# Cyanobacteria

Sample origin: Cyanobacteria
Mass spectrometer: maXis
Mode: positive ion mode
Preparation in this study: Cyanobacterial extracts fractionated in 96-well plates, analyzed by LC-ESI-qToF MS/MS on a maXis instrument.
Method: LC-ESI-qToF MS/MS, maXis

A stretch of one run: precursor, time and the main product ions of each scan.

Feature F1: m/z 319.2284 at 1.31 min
strong (>30%): 162.973 240.986
medium (5-30%): 180.982 319.229 164.969 146.009 242.983 163.976 203.998 261.013 157.854 260.913 241.990 188.983 169.012 251.932 258.996 152.993 226.086 184.967 236.936 291.081

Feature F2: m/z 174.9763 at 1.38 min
strong (>30%): 116.004 106.998 97.993 137.000 146.006
medium (5-30%): 156.960 147.006 174.973 107.995 117.003 138.953 98.987 118.000 125.008 164.062 132.027 121.063 120.003 116.966 107.976 140.950 136.943

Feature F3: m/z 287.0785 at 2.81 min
strong (>30%): 209.113 285.275 236.072 269.077 228.089 149.067 105.072 169.105 156.106 138.000 231.108 219.075 136.976 183.198 207.066 128.055 137.060 210.113 159.079 230.065 122.064 133.842

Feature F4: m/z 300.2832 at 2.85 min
strong (>30%): 140.140 223.094 239.233 219.097 97.063 189.148 208.159 216.933 176.988 204.093 260.084 176.041 194.043 245.123 280.256 267.109 135.077 226.951 283.162 284.151 157.074 237.052

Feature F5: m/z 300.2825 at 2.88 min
strong (>30%): 257.252 140.142 171.041 270.117 101.067 244.208 264.231 223.124 248.049 243.115 155.075 289.094 193.079 199.124 226.133 99.044 155.046 298.178 197.089 162.966 209.145 219.098

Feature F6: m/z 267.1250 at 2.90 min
strong (>30%): 233.116 209.075 265.133 265.198 105.067 162.040 188.109 149.056 177.067 188.038 191.115 228.098 247.129 123.120 216.089 145.063 172.129 205.080 177.126 203.104 206.099 118.944

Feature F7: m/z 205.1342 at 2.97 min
strong (>30%): 178.118 162.973
medium (5-30%): 154.071 159.049 163.056 184.962 186.970 113.096 153.029 124.049 177.062 139.003 145.046 119.084 135.082 142.018 159.117 163.113 196.131 189.096 140.146 143.979

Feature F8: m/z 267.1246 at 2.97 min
strong (>30%): 233.113 210.078 265.104 265.140 223.201 209.114 121.068 177.089 235.134 159.083 157.099 209.047 179.099 249.104 111.120 141.024 141.087 256.110 234.114 252.131 172.991 185.151

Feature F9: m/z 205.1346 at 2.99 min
strong (>30%): 205.131 178.120
medium (5-30%): 179.121 180.987 162.974 156.056 176.113 95.085 168.061 196.079 186.124 116.968 141.052 117.070 152.084 203.144 167.090 190.132 146.978 155.001 165.135 151.008

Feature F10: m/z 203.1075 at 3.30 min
strong (>30%): 162.974 111.042 134.975 188.981 148.024 138.101 182.084 171.083 130.034 159.119 125.042 152.061 133.063 133.081 174.143 119.087 184.966 142.013 180.989 107.044 107.080 152.044

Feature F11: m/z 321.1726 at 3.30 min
strong (>30%): 180.982 319.156 162.973 181.014 193.093 259.007 137.060 215.137 135.054 171.036 275.065 280.082 240.987 109.102 164.966 215.078 253.074 319.192 139.071 191.145 219.149 285.172

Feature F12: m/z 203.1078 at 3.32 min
strong (>30%): 203.104
medium (5-30%): 180.094 180.985 113.964 97.997 111.118 165.132 155.036 177.980 156.995 171.052 181.125 171.083 132.996 129.071 141.035 152.044 183.031 94.073 134.978 149.094 153.128

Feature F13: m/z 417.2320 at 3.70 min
strong (>30%): 415.209 371.183 415.241 287.128
medium (5-30%): 285.145 259.093 332.196 304.995 399.213 314.085 244.022 279.121 401.227 219.100 317.179 178.107 355.160 373.194 310.891 362.087 238.165 344.240

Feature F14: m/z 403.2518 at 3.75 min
strong (>30%): 401.227
medium (5-30%): 136.043 211.058 169.118 156.140 329.136 105.076 257.114 281.059 185.080 397.221 176.068 272.980 310.933 373.123 108.088 273.085 230.138 261.112 191.074 283.216 333.164

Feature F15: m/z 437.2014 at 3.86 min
strong (>30%): 435.261 423.910 435.228 349.154 173.130 303.083 357.165 375.190 133.095 298.100 123.009 237.049 389.206 263.136 401.219 123.040 138.099 187.144 330.173 392.700 337.373 435.018

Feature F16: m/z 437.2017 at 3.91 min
strong (>30%): 391.174 389.190 341.212 435.185 435.272 168.991 285.152 435.238 399.216 291.101 191.184 191.071 345.108 137.046 197.077 352.169 135.077 142.075 340.131 417.231 195.104 418.226

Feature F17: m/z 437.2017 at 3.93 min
strong (>30%): 399.215 435.276 378.915 173.064 344.055 435.233 357.205 263.113 415.243 233.121 371.215 303.151 341.210 397.867 435.184 178.067 181.108 119.083 343.220 195.028 350.161 363.721

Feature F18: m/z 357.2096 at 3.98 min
strong (>30%): 341.209 355.186 355.281 277.179 311.365 169.064 149.058 179.105 320.118 191.114 119.085 291.148 125.100 267.080 348.173 205.157 179.078 235.132 226.041 229.152 349.671 231.102

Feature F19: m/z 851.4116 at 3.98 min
strong (>30%): 437.193
medium (5-30%): 438.197 439.199 399.235
weak (<5%): 849.453 453.174 657.909 247.125 479.227 710.284 763.449 680.739 269.140 554.807 401.229 435.221 735.860 378.296 301.205 671.311 786.079 489.164

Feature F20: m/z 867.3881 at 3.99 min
strong (>30%): 453.168 454.169
medium (5-30%): 437.194 455.168 735.892 438.196 205.160 307.123 428.834 454.225 720.526 744.285 201.158 214.058 554.863 827.514 95.049 314.181 354.182 169.017 449.086 653.399

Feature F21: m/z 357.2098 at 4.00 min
strong (>30%): 355.187
medium (5-30%): 233.155 355.277 147.016 175.118 144.056 175.002 223.121 121.063 213.133 280.906 288.928 320.239 205.080 128.062 295.180 311.038 311.913 191.101 194.967 117.067 260.225

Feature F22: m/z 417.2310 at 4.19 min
strong (>30%): 371.180 415.209 372.178 343.192 231.135 399.230 369.171 327.158 333.160 338.123 285.088 293.137 371.913 119.085 179.134
medium (5-30%): 230.088 373.208 415.283 372.205 190.052 245.118 263.127

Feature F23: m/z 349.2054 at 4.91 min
strong (>30%): 347.221 300.907 333.243 167.084 320.053 325.057 274.148 285.857 107.049 323.069 303.204 105.069 197.138 235.134 177.049 139.073 295.138 171.026 347.178 170.163 121.096 213.124

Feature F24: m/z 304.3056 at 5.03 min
strong (>30%): 212.236
medium (5-30%): 144.979 139.007 137.095 274.132 302.221 129.069 213.243 91.053 135.114 166.907 215.142 165.127 284.090 192.030 289.171 191.074 229.193

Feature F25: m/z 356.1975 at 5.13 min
strong (>30%): 227.107 297.907 207.069 219.101 307.866 169.097 278.182 288.911 102.080 109.098 240.113 182.076 341.200 182.119 310.192 319.231 354.289 314.282 110.104 149.133 327.239 337.200

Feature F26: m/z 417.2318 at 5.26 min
strong (>30%): 329.135
medium (5-30%): 415.238 330.141 415.209 331.149 272.135 220.096 281.146 174.058 210.012 379.257 235.063 290.134 282.151 307.042 335.197 233.116 260.113 336.996 178.086 215.096 237.147

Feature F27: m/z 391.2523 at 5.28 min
strong (>30%): 373.234 374.234
medium (5-30%): 235.130 191.071 149.019 345.197 150.026 323.252 315.187 343.191 354.395 236.124 290.172 109.065 304.901 353.073 150.070 375.241 349.166 388.244 221.083 331.139

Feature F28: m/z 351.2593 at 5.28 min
strong (>30%): 333.240
medium (5-30%): 334.250 205.089 251.204 133.065 189.161 219.168 167.072 195.134 151.077 265.174 109.102 183.138 143.083 221.189 261.106 306.286 320.246 191.140 214.093 233.115 257.098

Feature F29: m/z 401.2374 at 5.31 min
strong (>30%): 399.209 178.092 218.126 383.218 343.186 355.191 274.155 296.292 275.158 314.187 346.015 327.164 121.109 170.942 227.185 243.009 189.090 229.082 179.070 250.970 315.158 151.115

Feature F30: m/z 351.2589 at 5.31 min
strong (>30%): 333.242 295.074
medium (5-30%): 192.077 349.275 307.169 310.273 158.956 165.125 308.967 260.010 295.193 323.257 334.244 180.094 111.044 135.119 193.157 251.162 221.192 251.195 151.079 203.096

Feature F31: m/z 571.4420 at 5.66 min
strong (>30%): 380.314 381.318
medium (5-30%): 116.069 439.388 265.251 336.324 334.307 247.240 382.326 210.049 266.251 394.923 479.022 128.060 121.103 151.140 178.099 440.391 95.081 161.093 242.290 165.091

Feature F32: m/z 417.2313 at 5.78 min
strong (>30%): 179.065 417.226 331.151 259.132 383.218 285.142 219.101 415.246 415.208 314.149 199.070 384.219 247.133 371.182
medium (5-30%): 207.094 175.080 245.111 313.146 236.143 218.122 331.264 258.136

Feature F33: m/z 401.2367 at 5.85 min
strong (>30%): 401.231
medium (5-30%): 399.212 259.131 315.158 303.158 274.158 353.169 178.098 220.099 219.099 275.125 383.215 207.104 313.152 287.094 323.242 160.085 220.146 180.078 263.127 286.222 162.065

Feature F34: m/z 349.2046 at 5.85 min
strong (>30%): 349.200
medium (5-30%): 189.030 91.090 347.242 145.102 333.241 250.082 281.975 290.104 167.157 249.924 333.139 335.111 174.900 177.123 184.867 303.160 332.260 329.238 240.898 303.250 181.020

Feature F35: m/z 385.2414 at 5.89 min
strong (>30%): 383.218 366.159
medium (5-30%): 348.225 322.734 337.253 345.656 145.114 260.220 321.166 117.070 303.136 343.159 196.103 285.189 155.001 174.090 240.895 298.775 328.087 244.087 103.888 337.176

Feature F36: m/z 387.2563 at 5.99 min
strong (>30%): 385.237
medium (5-30%): 323.205 295.122 291.193 339.097 129.053 135.119 310.912 276.120 327.924 198.118 203.141 229.013 292.171 361.194 269.104 359.871 211.058 383.716 224.884 252.973 356.207

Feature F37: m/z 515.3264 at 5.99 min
strong (>30%): 129.071 371.123 310.147 173.023 497.670 513.309 223.040 351.190 390.380 448.218 339.192 233.197 336.197 509.730 323.145 427.166 434.138 475.131 489.159 167.028 348.151 251.175

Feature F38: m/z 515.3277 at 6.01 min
strong (>30%): 193.085 492.285 476.334 449.006 428.970 147.033 196.083 340.851 108.084 346.185 213.104 235.135 425.145 454.005 121.103 277.143 419.171 183.117 403.149 349.928 205.046 123.084

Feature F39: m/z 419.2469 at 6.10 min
strong (>30%): 219.099
medium (5-30%): 273.145 247.131 385.235 221.110 220.103 343.224 179.066 263.127 175.069 245.090 194.091 331.147 417.256 149.025 185.097 321.248 94.062 138.066 218.107 370.889 204.062

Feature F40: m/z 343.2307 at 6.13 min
strong (>30%): 325.212 341.208
medium (5-30%): 133.067 327.230 293.125 212.123 341.268 141.094 201.131 235.130 167.106 163.073 217.156 283.062 328.238 275.168 189.069 285.283 341.675 165.071 135.077 159.011

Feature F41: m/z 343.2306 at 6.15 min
strong (>30%): 325.215 326.216 341.265
medium (5-30%): 327.227 299.197 281.189 263.152 131.053 165.128 237.164 326.358 127.082 306.126 217.159 207.124 105.074 202.127 214.210 142.077 317.183 109.100 158.107

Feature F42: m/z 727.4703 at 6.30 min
strong (>30%): 727.461
medium (5-30%): 431.319 506.222 628.568 475.404 361.231 288.918 406.999 191.099 364.253 212.068 363.293 350.181 389.278 177.128 262.988 357.181 620.436 359.207 389.060 610.403 640.334

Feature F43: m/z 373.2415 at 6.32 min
strong (>30%): 371.157 262.117 179.070 149.055 135.080 253.077 235.098 295.950 316.093 371.253 173.020 302.889 189.118 352.237 213.043 255.175 273.296 303.042 124.997 309.202 235.135 298.985

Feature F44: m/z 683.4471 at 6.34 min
strong (>30%): 342.073 437.326 197.091 211.113 419.228 155.066 462.240 245.102 385.234 307.141 194.140 249.107 661.939 147.077 182.195 322.294 605.246 291.278 383.214 485.320 629.802 93.068

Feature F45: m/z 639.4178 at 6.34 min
strong (>30%): 313.275 235.089 479.114 189.082 242.913 519.792 513.255 603.553 637.313 369.140 401.217 494.758 496.565 368.887 637.412 217.118 425.724 495.227 418.230 277.165 380.705 501.305

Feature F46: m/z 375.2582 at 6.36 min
strong (>30%): 373.235
medium (5-30%): 329.183 188.098 165.087 185.097 297.241 192.118 228.107 343.163 143.071 129.071 192.014 262.082 214.084 291.196 308.919 326.934 342.014 277.146 335.264 147.040 301.129

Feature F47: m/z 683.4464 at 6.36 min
strong (>30%): 390.664 215.149 357.166 505.287 585.881 99.048 166.941 409.356 448.374 199.100 439.388 485.267 581.333 542.153 549.313 437.335 227.099 363.195 623.310 630.321 443.708 253.077

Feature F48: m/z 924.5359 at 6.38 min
strong (>30%): 922.014
medium (5-30%): 184.072 923.005 387.249 729.181 650.198 713.381 145.090 922.836 503.289 669.055 299.212 645.325 924.523 353.216 307.092 563.377 789.985 798.461 922.564 679.085 922.156

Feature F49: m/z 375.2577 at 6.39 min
strong (>30%): 373.236
medium (5-30%): 317.183 269.198 186.888 231.084 295.170 321.369 190.107 233.045 211.020 273.177 199.032 229.128 125.020 149.065 174.968 262.717 136.127 217.068 357.165 221.113 360.215

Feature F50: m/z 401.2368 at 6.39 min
strong (>30%): 399.308 358.173 301.151 194.992 148.063 398.217 185.096 246.131 377.225 399.197 160.985 330.101 375.190 345.164 182.087 342.227 145.058 299.165 142.082 234.122 355.193 246.156

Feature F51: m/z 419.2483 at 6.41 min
strong (>30%): 179.067 259.131 371.184 219.097 215.102 417.222 233.114 331.152
medium (5-30%): 385.237 287.160 193.083 180.073 110.038 152.080 218.122 178.095 234.116 291.115 357.214 372.188 247.129 313.174

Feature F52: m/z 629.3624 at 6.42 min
strong (>30%): 498.313 243.080 497.310 373.112 333.291 157.087 257.238 253.159 385.253 201.149 449.191 462.226 288.167
medium (5-30%): 247.062 264.122 611.258 215.020 151.152 182.971 375.240 460.952 510.521

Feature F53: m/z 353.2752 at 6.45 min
strong (>30%): 335.258 317.245
medium (5-30%): 289.251 165.127 336.258 307.258 209.190 139.110 318.247 351.214 133.102 175.147 315.381 166.137 143.087
weak (<5%): 147.078 289.033 179.141 149.026 325.244 191.180 137.137

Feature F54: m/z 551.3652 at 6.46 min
strong (>30%): 465.246 519.337 202.065 549.279 214.116 274.112 383.778 137.060 178.165 243.090 276.109 477.246 174.032 320.114 489.833 519.119 540.489 420.186 142.016 186.089 265.073 324.835

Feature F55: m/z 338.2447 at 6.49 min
strong (>30%): 235.130
medium (5-30%): 338.242 151.081 261.218 139.078 320.008 133.063 135.003 336.268 165.071 194.126 322.097 149.089 135.117 153.084 237.133 243.016 278.177 297.184 195.154 212.158 236.133

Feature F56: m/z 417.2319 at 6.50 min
strong (>30%): 371.181
medium (5-30%): 417.229 233.112 372.187 331.150 179.067 291.118 175.073 385.238 219.098 259.129 218.126 373.186 275.165 285.145 221.116 180.076 247.128 265.101 400.208 220.102
weak (<5%): 333.157

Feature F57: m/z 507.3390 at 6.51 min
strong (>30%): 441.326 185.051 140.071 262.098 220.058 483.209 156.076 265.009 460.872 75.915 303.021 199.049 226.952 255.089 259.110 429.668 474.169 505.281 357.166 505.359 183.144 255.171

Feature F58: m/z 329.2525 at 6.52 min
strong (>30%): 240.267 329.249 221.134 243.115 173.170 203.099 169.105 129.070 135.081 163.113 206.005 133.063 233.152 276.166 239.091 199.119 158.102 215.993 283.210 149.128 185.896 213.165

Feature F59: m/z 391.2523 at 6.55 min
strong (>30%): 389.263
medium (5-30%): 305.166 281.016 373.244 268.122 214.131 388.256 149.026 327.161 336.208 310.688 389.221 248.087 305.235 291.098 295.895 227.092 281.100 358.232 371.219 301.115 321.241

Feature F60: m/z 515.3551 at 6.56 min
strong (>30%): 402.262 403.268
medium (5-30%): 276.197 294.193 447.224 263.246 331.082 513.810 337.234 243.969 161.099 351.181 265.255 171.039 371.254 467.230 384.251 384.286 184.064 229.073 248.052 359.136

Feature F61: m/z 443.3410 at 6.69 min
strong (>30%): 441.280 353.201 425.363 185.002 125.058 109.067 142.021 216.107 221.110 240.114 440.340 187.149 211.061 138.996 229.074 341.241 369.071 142.938 215.102 360.219 281.183 212.071

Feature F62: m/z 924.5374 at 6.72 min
strong (>30%): 184.071 922.012
medium (5-30%): 789.980 923.013 838.486 808.830 794.253 209.027 386.145 422.204 513.160 282.111 262.133 409.134 518.236 245.061 315.092 379.083 640.353 824.060 143.083 237.113

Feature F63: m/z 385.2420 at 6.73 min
strong (>30%): 383.219
medium (5-30%): 243.136 334.164 349.764 145.099 183.039 194.087 213.098 291.226 367.855 322.176 356.831 247.131 369.304 367.260 264.135 310.993 381.796 281.179 133.061 261.148 297.293
